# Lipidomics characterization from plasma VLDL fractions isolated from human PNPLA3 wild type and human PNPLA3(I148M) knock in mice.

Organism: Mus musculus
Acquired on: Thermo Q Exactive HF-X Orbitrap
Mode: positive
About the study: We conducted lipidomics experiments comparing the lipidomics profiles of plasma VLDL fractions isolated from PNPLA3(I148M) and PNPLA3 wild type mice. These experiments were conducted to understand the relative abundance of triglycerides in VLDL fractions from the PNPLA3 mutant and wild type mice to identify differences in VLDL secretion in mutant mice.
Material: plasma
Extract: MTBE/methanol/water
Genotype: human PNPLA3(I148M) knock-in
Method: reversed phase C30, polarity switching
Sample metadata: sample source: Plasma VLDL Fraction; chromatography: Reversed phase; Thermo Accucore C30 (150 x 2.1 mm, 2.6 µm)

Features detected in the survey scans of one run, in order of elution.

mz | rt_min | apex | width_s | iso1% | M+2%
244.141 | 22.77 | 1.9e5 | 40 | - | -
211.169 | 22.77 | 1.6e5 | 8 | - | -
217.120 | 22.77 | 1.5e5 | 4 | - | -
271.227 | 22.78 | 4.6e5 | 16 | - | -
205.195 | 22.78 | 3.9e5 | 4 | - | -
227.176 | 22.78 | 3.8e5 | 104 | - | -
537.506 | 22.78 | 3.8e5 | 9 | - | -
968.885 | 22.78 | 3.7e5 | 17 | - | -
245.226 | 22.78 | 3.6e5 | 3 | - | -
288.253 | 22.78 | 3.5e5 | 25 | - | -
724.516 | 22.78 | 3.3e5 | 4 | - | -
565.537 | 22.78 | 2.8e5 | 27 | - | -
577.570 | 22.78 | 2.7e5 | 23 | - | -
987.910 | 22.78 | 2.7e5 | 11 | - | -
224.917 | 22.78 | 2.7e5 | 20 | - | -
549.538 | 22.78 | 2.5e5 | 125 | - | -
450.337 | 22.78 | 2.5e5 | 7 | - | -
686.656 | 22.78 | 2.3e5 | 187 | - | -
694.690 | 22.78 | 2.3e5 | 119 | - | -
577.513 | 22.78 | 2.3e5 | 20 | - | -
343.154 | 22.78 | 2.2e5 | 6 | - | -
561.572 | 22.78 | 2.2e5 | 71 | - | -
593.569 | 22.78 | 2.2e5 | 22 | - | -
621.600 | 22.78 | 2.1e5 | 46 | - | -
214.180 | 22.78 | 2.0e5 | 24 | - | -
361.033 | 22.78 | 2.0e5 | 12 | - | -
201.076 | 22.78 | 2.0e5 | 4 | - | -
526.502 | 22.78 | 2.0e5 | 5 | - | -
207.149 | 22.78 | 1.9e5 | 33 | - | -
355.369 | 22.78 | 1.9e5 | 8 | - | -
327.302 | 22.78 | 1.9e5 | 8 | - | -
649.632 | 22.78 | 1.9e5 | 8 | - | -
438.336 | 22.78 | 1.8e5 | 5 | - | -
241.202 | 22.78 | 1.8e5 | 22 | - | -
302.234 | 22.78 | 1.8e5 | 14 | - | -
666.603 | 22.78 | 1.8e5 | 11 | - | -
213.171 | 22.78 | 1.7e5 | 14 | - | -
251.125 | 22.78 | 1.7e5 | 13 | - | -
263.187 | 22.78 | 1.7e5 | 13 | - | -
325.198 | 22.78 | 1.6e5 | 5 | - | -
205.075 | 22.78 | 1.6e5 | 5 | - | -
225.207 | 22.78 | 1.5e5 | 22 | - | -
521.505 | 22.79 | 4.9e5 | 113 | - | -
231.094 | 22.79 | 4.6e5 | 13 | - | -
336.326 | 22.79 | 4.5e5 | 60 | - | -
354.337 | 22.79 | 4.3e5 | 10 | - | -
1126.122 | 22.79 | 3.9e5 | 74 | 82 | -
219.086 | 22.79 | 3.7e5 | 11 | - | -
1043.029 | 22.79 | 3.6e5 | 186 | - | -
964.911 | 22.79 | 3.2e5 | 13 | - | -
332.149 | 22.79 | 3.1e5 | 12 | - | -
679.635 | 22.79 | 3.1e5 | 21 | - | -
210.160 | 22.79 | 2.9e5 | 20 | - | -
549.482 | 22.79 | 2.7e5 | 40 | - | -
371.316 | 22.79 | 2.5e5 | 6 | - | -
674.621 | 22.79 | 2.4e5 | 6 | - | -
310.310 | 22.79 | 2.4e5 | 8 | - | -
360.181 | 22.79 | 2.4e5 | 7 | - | -
729.760 | 22.79 | 2.1e5 | 80 | - | -
291.254 | 22.79 | 2.0e5 | 27 | - | -
262.050 | 22.79 | 2.0e5 | 65 | - | -
267.157 | 22.79 | 1.9e5 | 35 | - | -
757.791 | 22.79 | 1.8e5 | 27 | - | -
261.066 | 22.79 | 1.7e5 | 31 | - | -
718.727 | 22.79 | 1.4e5 | 5 | - | -
265.091 | 22.81 | 3.9e5 | 218 | - | -
209.154 | 22.81 | 3.6e5 | 128 | - | -
306.300 | 22.81 | 2.2e5 | 6 | - | -
329.005 | 22.81 | 2.0e5 | 34 | - | -
278.269 | 22.82 | 4.5e5 | 11 | - | -
338.217 | 22.82 | 4.0e5 | 12 | - | -
364.342 | 22.82 | 3.5e5 | 246 | - | -
321.264 | 22.82 | 1.8e5 | 35 | - | -
894.849 | 22.84 | 3.7e5 | 9 | 67 | -
210.099 | 22.84 | 2.2e5 | 83 | - | -
771.672 | 22.84 | 1.9e5 | 16 | - | -
610.596 | 22.85 | 2.0e5 | 7 | - | -
311.183 | 22.85 | 1.9e5 | 14 | - | -
293.197 | 22.85 | 1.5e5 | 5 | - | -
432.281 | 22.87 | 2.0e5 | 31 | - | -
909.977 | 22.87 | 1.8e5 | 18 | - | -
875.756 | 22.88 | 2.2e5 | 33 | - | -
1013.996 | 22.88 | 1.8e5 | 6 | - | -
297.167 | 22.88 | 1.7e5 | 5 | - | -
992.903 | 22.90 | 3.2e5 | 4 | 58 | -
946.881 | 22.90 | 2.4e5 | 6 | - | -
320.256 | 22.90 | 2.0e5 | 112 | - | -
785.822 | 22.90 | 1.7e5 | 7 | - | -
547.289 | 22.90 | 1.5e5 | 9 | - | -
373.183 | 22.91 | 2.2e5 | 92 | - | -
444.324 | 22.91 | 2.0e5 | 78 | - | -
722.722 | 22.91 | 1.9e5 | 14 | - | -
457.277 | 22.91 | 1.8e5 | 12 | - | -
267.144 | 22.91 | 1.7e5 | 15 | - | -
240.153 | 22.91 | 1.6e5 | 11 | - | -
778.784 | 22.91 | 1.6e5 | 11 | - | -
834.847 | 22.91 | 1.4e5 | 9 | - | -
278.160 | 22.91 | 1.4e5 | 4 | - | -
341.157 | 22.93 | 1.8e5 | 39 | - | -
240.145 | 22.93 | 1.7e5 | 14 | - | -
210.085 | 22.93 | 1.7e5 | 10 | - | -
261.196 | 22.93 | 1.5e5 | 23 | - | -
1056.044 | 22.93 | 1.5e5 | 14 | - | -
453.398 | 22.93 | 1.4e5 | 7 | - | -
1040.046 | 22.94 | 2.3e5 | 20 | - | -
787.689 | 22.94 | 1.9e5 | 4 | - | -
221.176 | 22.94 | 1.7e5 | 8 | - | -
750.753 | 22.97 | 1.8e5 | 27 | - | -
419.315 | 22.97 | 1.8e5 | 6 | - | -
663.641 | 22.97 | 1.5e5 | 11 | - | -
339.178 | 22.97 | 1.4e5 | 4 | - | -
272.186 | 22.97 | 1.4e5 | 5 | - | -
757.693 | 22.97 | 1.3e5 | 12 | - | -
249.157 | 22.98 | 2.0e5 | 12 | - | -
1183.188 | 22.98 | 1.9e5 | 11 | - | -
466.377 | 22.98 | 1.8e5 | 25 | - | -
1096.108 | 22.98 | 1.6e5 | 5 | - | -
775.695 | 22.98 | 1.5e5 | 13 | - | -
406.329 | 23.00 | 4.4e5 | 148 | - | -
878.854 | 23.00 | 2.1e5 | 7 | - | -
288.130 | 23.00 | 1.5e5 | 12 | - | -
235.117 | 23.00 | 1.5e5 | 12 | - | -
354.285 | 23.00 | 1.4e5 | 12 | - | -
430.364 | 23.01 | 2.0e5 | 14 | - | -
325.198 | 23.01 | 1.8e5 | 11 | - | -
258.156 | 23.01 | 1.8e5 | 27 | - | -
327.008 | 23.01 | 1.8e5 | 5 | - | -
222.171 | 23.01 | 1.6e5 | 28 | - | -
1044.031 | 23.01 | 1.5e5 | 28 | - | -
222.135 | 23.01 | 1.3e5 | 13 | - | -
966.886 | 23.03 | 2.8e5 | 5 | - | -
944.901 | 23.03 | 2.0e5 | 5 | - | -
731.721 | 23.03 | 1.7e5 | 7 | - | -
406.293 | 23.03 | 1.7e5 | 23 | - | -
686.440 | 23.03 | 1.6e5 | 5 | - | -
257.136 | 23.03 | 1.6e5 | 11 | - | -
496.385 | 23.03 | 1.5e5 | 28 | - | -
372.280 | 23.03 | 1.4e5 | 10 | - | -
243.157 | 23.04 | 2.1e5 | 27 | - | -
385.293 | 23.04 | 1.6e5 | 15 | - | -
561.572 | 23.06 | 2.0e5 | 8 | - | -
908.975 | 23.07 | 2.7e5 | 149 | - | -
240.153 | 23.07 | 1.7e5 | 5 | - | -
785.823 | 23.07 | 1.7e5 | 18 | - | -
332.149 | 23.09 | 2.0e5 | 12 | - | -
263.112 | 23.09 | 1.5e5 | 8 | - | -
1077.162 | 23.10 | 2.3e5 | 91 | - | -
983.983 | 23.10 | 1.4e5 | 7 | - | -
1021.103 | 23.12 | 4.2e5 | 150 | - | -
340.332 | 23.12 | 2.2e5 | 21 | - | -
740.578 | 23.12 | 1.8e5 | 17 | - | -
325.260 | 23.12 | 1.7e5 | 11 | - | -
323.183 | 23.12 | 1.7e5 | 22 | - | -
277.202 | 23.12 | 1.6e5 | 11 | - | -
365.155 | 23.12 | 1.6e5 | 12 | - | -
293.172 | 23.12 | 1.5e5 | 10 | - | -
649.632 | 23.12 | 1.4e5 | 5 | - | -
577.513 | 23.12 | 1.4e5 | 14 | - | -
341.230 | 23.12 | 1.3e5 | 8 | - | -
565.538 | 23.13 | 1.7e5 | 22 | - | -
735.638 | 23.13 | 1.3e5 | 7 | - | -
948.897 | 23.15 | 2.2e5 | 12 | - | -
1068.078 | 23.15 | 1.6e5 | 13 | - | -
469.393 | 23.16 | 2.1e5 | 50 | - | -
787.689 | 23.16 | 1.9e5 | 15 | - | -
990.867 | 23.16 | 1.7e5 | 26 | - | -
740.702 | 23.16 | 1.7e5 | 13 | - | -
249.156 | 23.16 | 1.6e5 | 3 | - | -
621.600 | 23.16 | 1.3e5 | 5 | - | -
329.245 | 23.16 | 1.3e5 | 7 | - | -
593.568 | 23.17 | 2.0e5 | 11 | - | -
212.139 | 23.17 | 1.9e5 | 7 | - | -
311.183 | 23.17 | 1.6e5 | 16 | - | -
801.818 | 23.17 | 1.6e5 | 11 | - | -
571.462 | 23.17 | 1.4e5 | 5 | - | -
420.347 | 23.17 | 1.4e5 | 7 | - | -
302.234 | 23.17 | 1.4e5 | 13 | - | -
944.901 | 23.19 | 4.1e5 | 9 | 92 | -
547.289 | 23.19 | 1.7e5 | 15 | - | -
255.218 | 23.21 | 1.9e5 | 22 | - | -
275.147 | 23.21 | 1.6e5 | 20 | - | -
897.826 | 23.22 | 2.1e5 | 6 | - | -
1124.142 | 23.22 | 1.9e5 | 15 | - | -
211.097 | 23.22 | 1.8e5 | 12 | - | -
409.372 | 23.22 | 1.4e5 | 10 | - | -
949.901 | 23.22 | 1.3e5 | 8 | - | -
227.100 | 23.24 | 3.6e5 | 151 | - | -
360.324 | 23.24 | 2.1e5 | 13 | - | -
310.112 | 23.24 | 1.9e5 | 6 | - | -
524.368 | 23.24 | 1.8e5 | 22 | - | -
965.039 | 23.25 | 4.7e5 | 193 | - | -
680.579 | 23.25 | 3.9e5 | 128 | - | -
769.692 | 23.25 | 2.3e5 | 25 | - | -
283.187 | 23.25 | 2.1e5 | 65 | - | -
356.286 | 23.25 | 2.0e5 | 27 | - | -
739.705 | 23.25 | 1.6e5 | 8 | - | -
331.113 | 23.26 | 4.8e5 | 241 | - | -
1042.025 | 23.26 | 4.2e5 | 194 | - | -
761.671 | 23.26 | 3.0e5 | 146 | - | -
988.928 | 23.26 | 2.4e5 | 4 | - | -
378.321 | 23.26 | 2.2e5 | 26 | - | -
255.145 | 23.26 | 2.1e5 | 22 | - | -
440.314 | 23.26 | 2.0e5 | 27 | - | -
220.106 | 23.26 | 1.8e5 | 37 | - | -
271.177 | 23.26 | 1.6e5 | 15 | - | -
1085.078 | 23.26 | 1.5e5 | 10 | - | -
443.183 | 23.28 | 4.3e5 | 147 | - | -
432.238 | 23.28 | 2.1e5 | 150 | - | -
267.144 | 23.28 | 1.9e5 | 26 | - | -
339.178 | 23.28 | 1.5e5 | 17 | - | -
309.153 | 23.28 | 1.4e5 | 5 | - | -
757.791 | 23.28 | 1.4e5 | 7 | - | -
264.181 | 23.28 | 1.3e5 | 13 | - | -
1050.135 | 23.30 | 2.5e5 | 150 | - | -
278.160 | 23.30 | 2.1e5 | 25 | - | -
304.121 | 23.30 | 2.0e5 | 71 | - | -
668.618 | 23.30 | 1.9e5 | 46 | - | -
419.315 | 23.30 | 1.8e5 | 39 | - | -
229.105 | 23.30 | 1.5e5 | 15 | - | -
276.107 | 23.31 | 4.3e5 | 216 | - | -
778.784 | 23.31 | 1.8e5 | 24 | - | -
392.314 | 23.33 | 4.4e5 | 147 | - | -
209.165 | 23.33 | 2.2e5 | 28 | - | -
321.264 | 23.33 | 1.8e5 | 9 | - | -
1182.185 | 23.33 | 1.8e5 | 6 | - | -
610.596 | 23.33 | 1.6e5 | 11 | - | -
293.172 | 23.33 | 1.6e5 | 12 | - | -
969.889 | 23.33 | 1.6e5 | 10 | - | -
329.245 | 23.33 | 1.4e5 | 9 | - | -
1099.093 | 23.34 | 3.7e5 | 188 | 58 | -
561.573 | 23.34 | 2.2e5 | 22 | - | -
859.762 | 23.34 | 2.1e5 | 39 | - | -
522.509 | 23.34 | 1.8e5 | 48 | - | -
571.462 | 23.34 | 1.8e5 | 6 | - | -
1096.110 | 23.34 | 1.7e5 | 14 | - | -
364.306 | 23.34 | 1.7e5 | 8 | - | -
815.717 | 23.34 | 1.4e5 | 9 | - | -
266.148 | 23.35 | 2.3e5 | 102 | - | -
1072.063 | 23.35 | 2.1e5 | 86 | - | -
452.358 | 23.35 | 2.1e5 | 76 | - | -
224.918 | 23.35 | 1.8e5 | 17 | - | -
1014.999 | 23.35 | 1.7e5 | 10 | - | -
1068.079 | 23.37 | 1.7e5 | 26 | - | -
549.482 | 23.37 | 1.4e5 | 12 | - | -
937.007 | 23.38 | 4.6e5 | 149 | - | -
365.192 | 23.38 | 2.0e5 | 73 | - | -
212.176 | 23.38 | 1.7e5 | 18 | - | -
1128.126 | 23.38 | 1.7e5 | 6 | - | -
255.218 | 23.38 | 1.6e5 | 17 | - | -
240.145 | 23.38 | 1.5e5 | 12 | - | -
1022.104 | 23.40 | 3.4e5 | 198 | - | -
263.082 | 23.40 | 1.9e5 | 62 | - | -
1183.187 | 23.40 | 1.6e5 | 11 | - | -
962.912 | 23.41 | 3.0e5 | 11 | - | -
217.120 | 23.41 | 1.8e5 | 19 | - | -
211.097 | 23.41 | 1.7e5 | 30 | - | -
313.198 | 23.41 | 1.7e5 | 13 | - | -
466.376 | 23.41 | 1.6e5 | 8 | - | -
294.228 | 23.41 | 1.2e5 | 5 | - | -
518.260 | 23.43 | 2.2e5 | 101 | - | -
261.242 | 23.43 | 1.9e5 | 33 | - | -
286.238 | 23.43 | 1.9e5 | 16 | - | -
589.604 | 23.43 | 1.4e5 | 6 | - | -
214.180 | 23.44 | 1.9e5 | 35 | - | -
453.325 | 23.44 | 1.7e5 | 29 | - | -
332.149 | 23.44 | 1.7e5 | 21 | - | -
255.145 | 23.44 | 1.6e5 | 21 | - | -
876.760 | 23.44 | 1.3e5 | 8 | - | -
261.066 | 23.46 | 2.0e5 | 46 | - | -
605.601 | 23.46 | 1.7e5 | 6 | - | -
770.690 | 23.47 | 4.0e5 | 82 | - | -
1013.996 | 23.47 | 1.9e5 | 4 | - | -
243.157 | 23.47 | 1.8e5 | 12 | - | -
743.678 | 23.47 | 1.8e5 | 65 | - | -
272.186 | 23.47 | 1.3e5 | 8 | - | -
210.085 | 23.52 | 2.1e5 | 64 | - | -
440.314 | 23.52 | 2.0e5 | 13 | - | -
542.427 | 23.53 | 2.2e5 | 24 | - | -
739.601 | 23.53 | 2.0e5 | 7 | - | -
1040.046 | 23.53 | 1.9e5 | 66 | - | -
830.710 | 23.53 | 1.6e5 | 5 | - | -
329.005 | 23.53 | 1.5e5 | 29 | - | -
619.597 | 23.53 | 1.5e5 | 11 | - | -
227.187 | 23.55 | 2.2e5 | 83 | - | -
740.702 | 23.55 | 2.0e5 | 33 | - | -
757.693 | 23.55 | 2.0e5 | 72 | - | -
524.368 | 23.55 | 1.9e5 | 14 | - | -
1182.185 | 23.55 | 1.6e5 | 7 | - | -
252.181 | 23.55 | 1.5e5 | 12 | - | -
249.133 | 23.55 | 1.4e5 | 11 | - | -
621.601 | 23.55 | 1.4e5 | 11 | - | -
483.272 | 23.56 | 2.4e5 | 116 | - | -
409.198 | 23.56 | 2.4e5 | 155 | - | -
262.050 | 23.56 | 2.1e5 | 35 | - | -
547.289 | 23.56 | 1.9e5 | 9 | - | -
222.135 | 23.56 | 1.8e5 | 23 | - | -
327.008 | 23.56 | 1.7e5 | 20 | - | -
494.477 | 23.56 | 1.7e5 | 17 | - | -
249.156 | 23.56 | 1.7e5 | 18 | - | -
571.462 | 23.56 | 1.6e5 | 10 | - | -
228.146 | 23.56 | 1.5e5 | 11 | - | -
990.866 | 23.56 | 1.5e5 | 7 | - | -
254.161 | 23.56 | 1.4e5 | 9 | - | -
551.241 | 23.57 | 3.3e5 | 147 | - | -
259.140 | 23.57 | 2.7e5 | 160 | - | -
277.202 | 23.57 | 1.6e5 | 21 | - | -
321.265 | 23.57 | 1.5e5 | 10 | - | -
281.172 | 23.57 | 1.4e5 | 8 | - | -
202.144 | 23.59 | 3.6e5 | 162 | - | -
909.978 | 23.59 | 2.0e5 | 16 | - | -
341.157 | 23.59 | 1.9e5 | 15 | - | -
565.537 | 23.59 | 1.8e5 | 11 | - | -
969.996 | 23.59 | 1.7e5 | 8 | - | -
212.159 | 23.59 | 1.7e5 | 19 | - | -
1044.032 | 23.59 | 1.7e5 | 18 | - | -
309.154 | 23.59 | 1.7e5 | 8 | - | -
325.260 | 23.59 | 1.6e5 | 36 | - | -
350.266 | 23.60 | 4.2e5 | 148 | - | -
406.293 | 23.60 | 2.1e5 | 120 | - | -
384.347 | 23.60 | 1.9e5 | 20 | - | -
279.158 | 23.60 | 1.8e5 | 5 | - | -
432.281 | 23.60 | 1.7e5 | 21 | - | -
209.165 | 23.60 | 1.7e5 | 6 | - | -
453.398 | 23.60 | 1.6e5 | 14 | - | -
936.897 | 23.63 | 2.1e5 | 5 | - | -
278.160 | 23.65 | 1.8e5 | 11 | - | -
535.503 | 23.65 | 1.7e5 | 16 | - | -
859.762 | 23.65 | 1.7e5 | 10 | - | -
322.272 | 23.65 | 1.4e5 | 10 | - | -
291.254 | 23.66 | 2.3e5 | 70 | - | -
241.202 | 23.66 | 2.2e5 | 84 | - | -
335.219 | 23.66 | 1.9e5 | 41 | - | -
577.513 | 23.66 | 1.7e5 | 6 | - | -
605.601 | 23.66 | 1.6e5 | 10 | - | -
815.718 | 23.66 | 1.6e5 | 8 | - | -
1012.015 | 23.66 | 1.4e5 | 9 | - | -
421.352 | 23.68 | 2.2e5 | 56 | - | -
313.996 | 23.68 | 1.9e5 | 12 | - | -
430.364 | 23.69 | 2.4e5 | 51 | - | -
293.172 | 23.69 | 1.5e5 | 8 | - | -
213.110 | 23.71 | 4.5e5 | 157 | - | -
337.160 | 23.71 | 2.1e5 | 49 | - | -
327.178 | 23.71 | 2.0e5 | 54 | - | -
1084.075 | 23.71 | 1.7e5 | 6 | - | -
327.008 | 23.71 | 1.6e5 | 12 | - | -
207.149 | 23.72 | 2.3e5 | 47 | - | -
222.135 | 23.72 | 2.1e5 | 13 | - | -
1182.185 | 23.72 | 2.1e5 | 16 | - | -
729.760 | 23.72 | 1.8e5 | 19 | - | -
264.181 | 23.72 | 1.7e5 | 13 | - | -
874.786 | 23.72 | 1.3e5 | 5 | - | -
390.298 | 23.74 | 2.7e5 | 147 | - | -
245.136 | 23.74 | 1.9e5 | 6 | - | -
475.394 | 23.74 | 1.9e5 | 38 | - | -
266.148 | 23.74 | 1.8e5 | 23 | - | -
293.197 | 23.74 | 1.7e5 | 3 | - | -
619.597 | 23.74 | 1.4e5 | 4 | - | -
735.639 | 23.74 | 1.4e5 | 9 | - | -
722.722 | 23.74 | 1.3e5 | 9 | - | -
1071.061 | 23.75 | 4.2e5 | 184 | - | -
561.572 | 23.75 | 1.8e5 | 11 | - | -
320.147 | 23.75 | 1.7e5 | 10 | - | -
218.108 | 23.75 | 1.5e5 | 13 | - | -
674.620 | 23.75 | 1.4e5 | 7 | - | -
466.376 | 23.76 | 1.7e5 | 10 | - | -
791.690 | 23.76 | 1.6e5 | 14 | - | -
425.287 | 23.78 | 2.1e5 | 61 | - | -
372.280 | 23.78 | 1.9e5 | 9 | - | -
349.235 | 23.78 | 1.5e5 | 10 | - | -
440.314 | 23.79 | 2.1e5 | 60 | - | -
246.120 | 23.79 | 2.0e5 | 206 | - | -
509.475 | 23.79 | 1.9e5 | 18 | - | -
1078.166 | 23.79 | 1.8e5 | 10 | - | -
249.133 | 23.79 | 1.7e5 | 16 | - | -
286.238 | 23.79 | 1.6e5 | 16 | - | -
215.139 | 23.79 | 1.5e5 | 8 | - | -
212.176 | 23.79 | 1.5e5 | 29 | - | -
311.208 | 23.79 | 1.3e5 | 9 | - | -
279.158 | 23.81 | 1.7e5 | 5 | - | -
469.394 | 23.81 | 1.6e5 | 21 | - | -
338.218 | 23.81 | 1.4e5 | 10 | - | -
938.010 | 23.82 | 2.9e5 | 196 | - | -
278.269 | 23.82 | 1.9e5 | 42 | - | -
321.265 | 23.82 | 1.7e5 | 7 | - | -
216.160 | 23.82 | 1.5e5 | 6 | - | -
343.224 | 23.84 | 2.5e5 | 66 | - | -
309.203 | 23.84 | 2.0e5 | 63 | - | -
669.629 | 23.84 | 1.8e5 | 7 | - | -
360.324 | 23.84 | 1.7e5 | 17 | - | -
257.136 | 23.84 | 1.6e5 | 29 | - | -
815.718 | 23.84 | 1.5e5 | 5 | - | -
1070.057 | 23.85 | 4.9e5 | 175 | - | -
993.071 | 23.85 | 4.5e5 | 151 | - | -
658.511 | 23.85 | 2.0e5 | 45 | - | -
245.136 | 23.85 | 1.8e5 | 9 | - | -
288.130 | 23.85 | 1.6e5 | 5 | - | -
573.901 | 23.87 | 3.6e5 | 4 | - | -
204.124 | 23.87 | 1.7e5 | 25 | - | -
1044.032 | 23.87 | 1.3e5 | 6 | - | -
283.224 | 23.88 | 3.5e5 | 149 | - | -
